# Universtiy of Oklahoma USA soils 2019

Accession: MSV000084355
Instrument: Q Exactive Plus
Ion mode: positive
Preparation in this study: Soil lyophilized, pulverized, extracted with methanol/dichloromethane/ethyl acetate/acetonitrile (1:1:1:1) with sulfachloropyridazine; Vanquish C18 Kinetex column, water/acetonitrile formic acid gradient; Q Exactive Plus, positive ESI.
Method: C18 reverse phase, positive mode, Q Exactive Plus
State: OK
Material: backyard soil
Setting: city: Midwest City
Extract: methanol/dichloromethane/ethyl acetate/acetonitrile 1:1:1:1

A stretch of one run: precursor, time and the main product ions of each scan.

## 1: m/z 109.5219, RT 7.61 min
ProductMz|I(rel)
69.0453|57
72.9376|48
77.9992|134
86.0068|42
87.0044|999
96.0096|129
98.0138|42

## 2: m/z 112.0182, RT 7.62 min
ProductMz|I(rel)
56.9655|141
61.0403|32
77.0132|70
79.9973|32
84.0810|42
86.0186|47
88.0045|69
89.0023|999
95.0242|37
98.0076|541
112.0180|290

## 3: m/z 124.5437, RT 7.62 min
ProductMz|I(rel)
83.0608|999
84.0451|130
84.0559|237
107.0604|318

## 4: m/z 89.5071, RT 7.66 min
ProductMz|I(rel)
57.4006|61
61.0291|130
64.1895|51
64.3167|55
70.7396|52
71.5820|134
72.0813|999

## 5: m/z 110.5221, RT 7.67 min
ProductMz|I(rel)
56.9655|56
60.0450|33
69.0453|67
72.9376|77
77.9992|117
87.0044|999
88.0046|412
90.9482|45
96.0096|141
97.0098|208
99.0139|98

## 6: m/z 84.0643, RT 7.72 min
ProductMz|I(rel)
56.0502|999

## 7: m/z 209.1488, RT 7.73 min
ProductMz|I(rel)
56.9655|68
57.0706|62
84.9601|999
85.9632|213
93.0697|42
95.0856|41
102.9702|148
117.9593|51
125.9865|148
126.9882|40
143.9967|202
144.9993|59
153.1271|44
167.0128|83
168.1215|87
177.1271|218
186.1321|188
209.1523|163

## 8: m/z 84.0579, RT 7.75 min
ProductMz|I(rel)
56.0502|686
57.0705|32
71.9254|76
76.0241|32
84.0560|999

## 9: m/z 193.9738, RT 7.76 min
ProductMz|I(rel)
58.0658|231
107.0495|197
135.0440|999
176.0707|39

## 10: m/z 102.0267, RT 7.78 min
ProductMz|I(rel)
56.9655|999
70.0131|133
79.0183|397
88.0235|181

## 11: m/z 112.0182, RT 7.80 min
ProductMz|I(rel)
56.9656|35
70.0659|54
72.9102|31
77.0134|147
79.9975|38
88.0047|49
89.0023|999
98.0076|681
101.0118|62
107.0128|54
112.0182|288

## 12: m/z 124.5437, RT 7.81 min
ProductMz|I(rel)
83.0608|999
84.0449|161
84.0561|222
107.0604|276
